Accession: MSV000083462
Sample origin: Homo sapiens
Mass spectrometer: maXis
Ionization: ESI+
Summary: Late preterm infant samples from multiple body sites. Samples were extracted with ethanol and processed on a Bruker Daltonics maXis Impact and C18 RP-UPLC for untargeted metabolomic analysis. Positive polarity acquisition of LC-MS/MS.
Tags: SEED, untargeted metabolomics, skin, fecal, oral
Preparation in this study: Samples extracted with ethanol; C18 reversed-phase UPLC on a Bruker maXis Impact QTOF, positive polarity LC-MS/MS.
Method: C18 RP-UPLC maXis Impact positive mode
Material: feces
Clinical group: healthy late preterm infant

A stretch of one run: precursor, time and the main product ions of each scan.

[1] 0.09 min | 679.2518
major (above 20% of base peak): 337.105 365.137 366.140
minor (below 20%): 338.108 367.149

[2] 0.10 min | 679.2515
major (above 20% of base peak): 337.105 365.136 366.139
minor (below 20%): 338.107 367.139

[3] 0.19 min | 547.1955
major (above 20% of base peak): 337.105 338.108
minor (below 20%): 233.078 339.109

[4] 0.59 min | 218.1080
major (above 20% of base peak): 84.961 90.059 95.049 105.033 133.016 179.000 197.013 215.024 218.111

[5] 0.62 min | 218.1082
major (above 20% of base peak): 95.053 105.035 179.001 197.012 215.022 218.108
minor (below 20%): 121.067 160.993

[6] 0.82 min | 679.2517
major (above 20% of base peak): 337.106 365.136 366.139
minor (below 20%): 338.111

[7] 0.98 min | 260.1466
major (above 20% of base peak): 118.047 171.086 180.092 217.075
minor (below 20%): 125.096 127.052 143.108 144.063 151.071 162.081 172.088 191.061 199.064 235.088

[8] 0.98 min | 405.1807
major (above 20% of base peak): 199.065 217.075 235.085 245.070 263.081
minor (below 20%): 143.107 149.061 181.051 200.071 218.076 227.059 246.075 264.086 341.164

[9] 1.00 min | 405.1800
major (above 20% of base peak): 199.064 217.076 235.087 245.069 263.081
minor (below 20%): 181.055 200.068 218.078 227.060 228.062 236.086 246.074 264.087 341.166

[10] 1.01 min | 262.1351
major (above 20% of base peak): 118.048 171.087 180.092 199.065 217.077 235.085 262.135
minor (below 20%): 125.097 143.106 144.063 151.069 181.054 191.060 200.072

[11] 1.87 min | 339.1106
major (above 20% of base peak): 105.035 163.077 337.106
minor (below 20%): 235.043 339.115

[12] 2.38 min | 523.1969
major (above 20% of base peak): 337.107 338.110
minor (below 20%): 209.078 283.154 339.120 365.138

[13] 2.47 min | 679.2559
major (above 20% of base peak): 337.108 365.139 366.143
minor (below 20%): 337.062 338.111 367.139

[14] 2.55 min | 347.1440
major (above 20% of base peak): 153.056 154.063 185.083 211.077
minor (below 20%): 125.061 155.068 170.056 186.085 212.079 225.095 251.108 253.089 257.096 275.111

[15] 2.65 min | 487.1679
major (above 20% of base peak): 209.081 301.076
minor (below 20%): 210.085 226.028 261.063 301.010 302.079 303.075

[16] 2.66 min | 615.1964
major (above 20% of base peak): 337.109
minor (below 20%): 301.076 302.077 338.112 339.114

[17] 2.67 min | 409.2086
major (above 20% of base peak): 391.197 409.209
minor (below 20%): 149.062 261.068 392.202 393.211

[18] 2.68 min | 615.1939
major (above 20% of base peak): 337.108
minor (below 20%): 301.077 338.113 339.112

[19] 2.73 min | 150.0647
major (above 20% of base peak): 77.040 95.050 105.036
minor (below 20%): 106.043 107.074 127.000

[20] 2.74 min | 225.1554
major (above 20% of base peak): 96.069 179.155 207.152
minor (below 20%): 81.047 95.061 105.037 108.047 109.078 110.084 123.093 137.111 180.159 208.156 223.146

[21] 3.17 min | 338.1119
major (above 20% of base peak): 149.098 167.072 233.070 338.110
minor (below 20%): 149.067 232.063 241.159

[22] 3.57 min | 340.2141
major (above 20% of base peak): 105.035 163.077
minor (below 20%): 73.034 89.061 105.071 111.083 121.103 164.080 171.120 181.052 245.074 263.081 321.203 338.107

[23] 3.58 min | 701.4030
major (above 20% of base peak): 701.403
minor (below 20%): 97.028 137.061 149.062 163.078 167.073 181.050 182.058 193.160 205.088 211.170 267.160 391.179 699.384

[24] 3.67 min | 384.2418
major (above 20% of base peak): 73.031 89.061 133.088 177.115
minor (below 20%): 58.044 80.057 87.046 90.064 102.068 124.083 137.061 155.100 165.097 178.071

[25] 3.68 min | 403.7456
major (above 20% of base peak): 89.060 133.088 161.069 163.078 177.115 207.055 218.100 233.073 240.113 251.082 262.130 277.099 381.199 381.700

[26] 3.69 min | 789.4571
major (above 20% of base peak): 789.457
minor (below 20%): 89.061 133.087 149.061 177.114 295.137 584.226

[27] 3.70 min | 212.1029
major (above 20% of base peak): 105.036 149.062
minor (below 20%): 77.041 95.051 106.039 150.065

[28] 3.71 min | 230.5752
major (above 20% of base peak): 105.036 149.062 179.004 197.015 215.026
minor (below 20%): 77.040 95.051 106.039 150.065 160.994 163.030 181.042 198.017 216.031

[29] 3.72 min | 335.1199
major (above 20% of base peak): 105.035 163.030 197.016 215.026 230.074 267.058 285.069
minor (below 20%): 145.019 149.062 160.994 179.004 181.041 207.057 225.068

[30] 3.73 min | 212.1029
major (above 20% of base peak): 105.036 149.062
minor (below 20%): 77.041 95.051 106.039 150.065

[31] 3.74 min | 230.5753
major (above 20% of base peak): 105.036 149.062 179.004 197.015 215.026
minor (below 20%): 77.042 95.051 106.038 150.065 160.993 163.031 181.041 198.018 216.028

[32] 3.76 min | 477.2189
major (above 20% of base peak): 211.079 223.078 237.094 279.142 280.145 297.153 298.156
minor (below 20%): 199.078 213.093 224.082 225.094 238.099 251.110 261.131

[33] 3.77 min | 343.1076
major (above 20% of base peak): 105.035 163.078 181.050
minor (below 20%): 106.038 109.103 149.064 164.079 173.122 177.060 186.063 195.072 223.079 247.087 267.101

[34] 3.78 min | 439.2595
major (above 20% of base peak): 89.062 133.088 177.114 233.081
minor (below 20%): 73.031 80.055 87.046 102.069 124.082 144.078 221.143 231.100 299.142 437.253

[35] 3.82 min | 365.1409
major (above 20% of base peak): 251.129 349.204 363.185 365.145
minor (below 20%): 105.035 109.065 123.081 133.102 149.096 215.028 233.116 247.085 249.151 309.171

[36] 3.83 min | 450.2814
major (above 20% of base peak): 73.030 80.056 89.061 102.070 124.082 133.088 177.115
minor (below 20%): 87.046 90.066 125.099 146.095 221.143 233.080 447.250

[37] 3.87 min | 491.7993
major (above 20% of base peak): 89.061 133.088 144.079 177.113
minor (below 20%): 102.070 166.092 196.090 240.114 251.085 277.100 281.230 303.143 469.258 489.266

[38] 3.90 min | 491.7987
major (above 20% of base peak): 89.062 102.071 124.082 133.088 177.114 241.136 303.146 475.181 489.275
minor (below 20%): 73.031 87.046 221.142 299.147 476.179

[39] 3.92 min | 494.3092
major (above 20% of base peak): 89.061 102.069 133.088 177.114 241.138 475.177
minor (below 20%): 80.056 87.046 124.083 146.095 297.226 457.166 476.185 491.270

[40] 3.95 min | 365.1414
major (above 20% of base peak): 207.058 233.074 251.083 347.189 349.207 363.180 363.215 365.144
minor (below 20%): 119.087 139.054 161.069 177.087 218.104 277.103

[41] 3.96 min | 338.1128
major (above 20% of base peak): 81.072 95.088 105.034 119.086 135.080 157.105 160.081 179.006 197.015 335.191 336.190 338.113

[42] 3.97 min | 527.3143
major (above 20% of base peak): 89.062 126.023 133.088 149.100 177.114 281.229 299.240
minor (below 20%): 87.044 134.091 144.078 147.120 181.050 365.213 525.292

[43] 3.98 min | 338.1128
major (above 20% of base peak): 95.052 95.088 105.039 107.088 135.085 135.116 137.096 165.097 181.087 275.058 297.044 319.181 336.192 338.110

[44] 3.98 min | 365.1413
major (above 20% of base peak): 349.201 363.187 363.218 365.142
minor (below 20%): 93.073 133.105 135.084 147.120 149.099 165.092 243.099 307.160 317.094 347.184

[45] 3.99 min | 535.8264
major (above 20% of base peak): 89.062 102.069 133.088 177.114 325.132 337.109
minor (below 20%): 80.056 124.082 155.106 221.142 277.100 325.165 533.295 534.301

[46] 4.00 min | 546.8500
major (above 20% of base peak): 89.061 133.088 337.109
minor (below 20%): 80.057 102.069 124.083 144.079 177.114 221.142 233.081 335.192 338.114 339.117 545.297

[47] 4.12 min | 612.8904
major (above 20% of base peak): 89.062 107.051 124.084 133.052 133.087 144.080 167.071 177.114 181.052 281.158 305.156 337.106 478.264 611.367

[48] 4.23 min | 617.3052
major (above 20% of base peak): 93.071 107.051 121.066 139.077 299.141 301.131 477.997 540.014
minor (below 20%): 140.080 337.110 393.979 455.994 476.003 558.022

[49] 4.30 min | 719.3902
major (above 20% of base peak): 126.057 204.090
minor (below 20%): 84.046 127.060 138.057 144.068 168.068 186.079 205.094 462.275 480.282

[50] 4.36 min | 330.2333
major (above 20% of base peak): 105.036 149.062 209.120
minor (below 20%): 106.038 121.066 121.104 125.062 127.113 150.066 163.115 181.126 191.109 210.124 295.193

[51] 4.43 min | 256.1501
major (above 20% of base peak): 85.030 105.035 131.088 144.104 162.115 163.078
minor (below 20%): 79.056 91.055 95.088 103.042 105.071 117.071 119.088 145.106

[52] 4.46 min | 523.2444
major (above 20% of base peak): 425.275 426.278 443.285 523.242
minor (below 20%): 127.041 157.103 169.051 427.283 444.290 521.283

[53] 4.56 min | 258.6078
major (above 20% of base peak): 105.035 163.078 197.015 215.027
minor (below 20%): 95.052 106.038 160.994 164.081 179.004 211.032 216.030 219.018 229.042 233.036

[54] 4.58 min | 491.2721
major (above 20% of base peak): 255.215 261.115 281.230 297.226 298.229 299.242 315.238 489.314 491.270
minor (below 20%): 107.089 271.210 273.228 317.251 489.260

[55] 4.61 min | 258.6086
major (above 20% of base peak): 105.036 163.078 179.005 197.016 215.027
minor (below 20%): 85.031 106.040 160.994 164.082 180.008 191.061 198.020 216.032 233.037

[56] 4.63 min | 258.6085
major (above 20% of base peak): 105.036 163.079 179.005 197.016 215.027
minor (below 20%): 95.051 106.040 160.995 164.082 191.064 198.018 216.030 219.021 233.038

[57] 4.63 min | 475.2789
major (above 20% of base peak): 105.036 163.079 239.133
minor (below 20%): 117.093 123.046 164.082 240.136 255.217 281.232 282.235 299.243 300.246

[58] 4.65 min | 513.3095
major (above 20% of base peak): 85.031 144.105 253.200 281.232 299.243 333.213 513.310
minor (below 20%): 119.088 130.089 133.104 189.167 255.215 300.247 395.303

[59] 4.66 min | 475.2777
major (above 20% of base peak): 163.078 239.133 299.244
minor (below 20%): 105.035 117.094 161.136 164.082 240.137 255.216 261.116 262.118 281.232 282.237 300.248

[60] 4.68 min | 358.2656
major (above 20% of base peak): 81.072 95.088 105.036 137.135 144.105 155.147 163.078 358.266
minor (below 20%): 67.057 85.031 96.092 138.138 299.191 356.358

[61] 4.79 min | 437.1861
major (above 20% of base peak): 435.170
minor (below 20%): 105.072 133.103 175.115 235.139 236.144 317.143 377.165 378.163 434.271 435.086 435.246 437.180

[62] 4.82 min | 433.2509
major (above 20% of base peak): 97.104 125.098 171.104 189.116 227.132 245.143
minor (below 20%): 83.088 107.088 153.093 228.135 246.146 299.144 397.228 415.240

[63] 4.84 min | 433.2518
major (above 20% of base peak): 97.103 125.098 171.105 189.115 227.132 245.143
minor (below 20%): 83.088 135.085 153.094 246.148 299.144 397.229 415.242 431.306

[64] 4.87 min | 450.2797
major (above 20% of base peak): 125.099 171.106 189.116 227.132 245.143 415.242
minor (below 20%): 97.104 135.082 153.095 228.135 246.145 397.230 398.234 416.244

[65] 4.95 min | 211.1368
major (above 20% of base peak): 105.036 149.063
minor (below 20%): 77.040 79.058 81.035 81.072 91.058 95.052 105.072 106.038 150.064

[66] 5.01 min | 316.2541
major (above 20% of base peak): 105.036 149.063
minor (below 20%): 85.031 106.040 150.066

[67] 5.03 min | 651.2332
major (above 20% of base peak): 337.111
minor (below 20%): 126.057 138.060 168.068 186.079 204.090 227.130 335.189 338.115 339.120 649.362

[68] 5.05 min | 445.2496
major (above 20% of base peak): 275.115 445.249
minor (below 20%): 125.098 137.099 139.114 149.062 217.108 227.132 245.145 259.158 276.120 333.102 387.243 427.238

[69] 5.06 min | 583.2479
major (above 20% of base peak): 201.132 403.179 463.206 523.228 583.249
minor (below 20%): 95.052 143.087 202.136 267.162 283.137 343.158 355.272 524.225 581.366

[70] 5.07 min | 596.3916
major (above 20% of base peak): 126.057 138.057 168.070 186.080 204.090 337.111 357.286
minor (below 20%): 84.047 144.067 205.093 338.117 464.290 593.335 594.342

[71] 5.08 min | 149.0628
major (above 20% of base peak): 95.051 105.037
minor (below 20%): 77.041 78.046 106.038 149.063

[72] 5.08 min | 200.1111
major (above 20% of base peak): 108.047 109.054 200.110
minor (below 20%): 80.053 106.067 107.075 110.057 165.070 167.077 182.097 185.088

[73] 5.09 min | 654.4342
major (above 20% of base peak): 126.058 138.057 168.069 186.080 204.091 337.111 338.114
minor (below 20%): 84.047 144.069 187.083 205.093 339.117 397.320 415.330

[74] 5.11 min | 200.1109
major (above 20% of base peak): 109.055 200.110
minor (below 20%): 80.051 106.067 107.075 108.047 110.057 154.069 168.084 185.088 198.097

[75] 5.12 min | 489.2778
major (above 20% of base peak): 319.143 489.277
minor (below 20%): 125.097 133.103 135.121 189.115 227.132 245.141 261.135 299.156 320.149 431.269 471.264 487.279

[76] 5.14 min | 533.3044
major (above 20% of base peak): 533.304
minor (below 20%): 109.105 149.060 261.116 305.163 363.169 364.171 365.169 475.301 476.299 515.303 516.293 531.266 531.304

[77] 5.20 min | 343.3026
major (above 20% of base peak): 240.237
minor (below 20%): 95.088 105.036 163.078 183.178 241.241

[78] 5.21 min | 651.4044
major (above 20% of base peak): 337.111 338.115 651.406
minor (below 20%): 204.091 335.190 339.117 649.375

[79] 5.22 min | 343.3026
major (above 20% of base peak): 105.036 163.078 240.238
minor (below 20%): 95.088 106.039 109.104 164.084 183.179 241.242

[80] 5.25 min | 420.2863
major (above 20% of base peak): 83.087 95.088 97.102 107.086 109.104 133.104 135.119 152.997 161.139 163.152 165.132 180.993 245.233 263.243

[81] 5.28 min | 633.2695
major (above 20% of base peak): 299.146 300.149 301.124 633.270
minor (below 20%): 126.058 204.090 227.130 255.118 286.140 317.120 327.139 427.159 429.172 631.371

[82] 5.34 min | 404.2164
major (above 20% of base peak): 105.072 121.068
minor (below 20%): 83.052 93.072 95.052 99.046 103.055 106.076 111.047 119.050 122.072 129.057 147.068 267.128

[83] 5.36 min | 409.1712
major (above 20% of base peak): 409.172
minor (below 20%): 85.030 93.074 95.088 105.073 122.074 149.028 185.097 191.112 205.124 257.048 289.110 333.179 407.256

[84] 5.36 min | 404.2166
major (above 20% of base peak): 93.073 105.073 121.066
minor (below 20%): 69.036 85.032 97.103 105.045 111.046 119.050 129.057 133.102 147.069 155.106 163.081

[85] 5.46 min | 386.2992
major (above 20% of base peak): 95.088 109.104 165.168 183.179 386.299
minor (below 20%): 81.073 83.088 85.031 97.104 105.072 110.107 123.120 144.105 145.053

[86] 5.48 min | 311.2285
major (above 20% of base peak): 105.036 149.063
minor (below 20%): 79.057 81.073 93.074 95.088 107.089 119.052 123.083 131.089 142.078 149.099 157.105 165.095

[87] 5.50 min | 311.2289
major (above 20% of base peak): 105.036 149.063
minor (below 20%): 93.073 95.089 109.104 119.051 121.103 131.090 133.105 141.071 147.120 161.099 169.071 197.066

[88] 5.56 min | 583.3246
major (above 20% of base peak): 395.213 581.343 583.323
minor (below 20%): 125.099 213.109 227.133 267.166 277.221 327.258 337.112 343.137 409.228 423.211 580.363

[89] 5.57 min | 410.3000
major (above 20% of base peak): 109.104 119.087 133.104 189.168 410.301
minor (below 20%): 81.072 91.057 93.072 95.088 123.120 144.107 147.121 163.152 207.179

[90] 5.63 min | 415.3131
major (above 20% of base peak): 415.313
minor (below 20%): 95.088 109.104 119.091 125.098 131.086 139.078 147.120 159.121 253.200 271.212 413.244 413.297

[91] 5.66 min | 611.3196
major (above 20% of base peak): 423.208 611.319
minor (below 20%): 157.093 189.118 197.082 211.100 213.118 227.133 337.114 401.225 424.213 437.225 438.228 609.337
